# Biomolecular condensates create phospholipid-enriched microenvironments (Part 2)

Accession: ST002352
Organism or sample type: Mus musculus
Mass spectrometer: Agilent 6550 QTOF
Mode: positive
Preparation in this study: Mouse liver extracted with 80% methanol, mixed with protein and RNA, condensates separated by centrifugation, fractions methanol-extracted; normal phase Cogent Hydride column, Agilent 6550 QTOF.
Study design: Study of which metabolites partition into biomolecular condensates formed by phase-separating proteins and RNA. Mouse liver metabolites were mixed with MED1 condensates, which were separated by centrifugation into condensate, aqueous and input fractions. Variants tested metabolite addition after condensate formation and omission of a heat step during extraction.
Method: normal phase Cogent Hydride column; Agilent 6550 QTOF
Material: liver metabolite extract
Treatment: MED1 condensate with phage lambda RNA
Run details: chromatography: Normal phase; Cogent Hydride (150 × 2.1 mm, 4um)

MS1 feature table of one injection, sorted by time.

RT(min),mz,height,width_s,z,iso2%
0.14,223.2,2.4e3,13,-,-
0.18,111.1,2.5e3,14,-,-
0.18,270.2,1.9e3,12,-,-
0.18,326.3,1.2e3,6,-,-
0.18,85.1,1.0e3,5,-,-
0.18,511.5,8.4e2,4,-,-
0.18,515.4,6.2e2,9,-,-
0.18,694.1,6.2e2,5,-,-
0.19,391.3,3.9e3,12,-,-
0.19,196.1,8.2e2,5,-,-
0.19,263.2,7.9e2,8,-,-
0.21,95.1,3.9e3,11,-,-
0.21,285.2,2.4e3,10,-,-
0.21,167.1,2.1e3,6,-,-
0.21,468.5,1.5e3,9,-,-
0.21,514.4,7.7e2,8,-,-
0.23,216.2,2.7e3,4,-,-
0.23,246.2,1.9e3,9,-,-
0.23,337.3,1.7e3,12,-,-
0.23,173.1,1.4e3,11,-,-
0.23,293.2,1.2e3,18,-,-
0.23,444.4,1.1e3,7,-,-
0.23,250.2,1.1e3,8,-,-
0.23,189.1,9.6e2,19,-,-
0.23,594.6,9.3e2,9,-,-
0.23,276.2,8.5e2,8,-,-
0.23,221.2,8.5e2,17,-,-
0.24,247.2,5.8e2,9,-,-
0.26,345.3,1.2e3,17,-,-
0.26,485.4,9.8e2,27,-,-
0.26,306.2,9.5e2,9,-,-
0.26,178.1,8.8e2,5,-,-
0.26,509.5,7.4e2,11,-,-
0.26,528.4,6.8e2,8,-,-
0.28,158.2,4.9e3,9,-,-
0.28,216.2,2.6e3,4,-,-
0.28,130.2,2.6e3,9,-,-
0.28,298.3,1.4e3,8,-,-
0.28,484.4,1.3e3,16,-,-
0.28,307.3,1.2e3,13,-,-
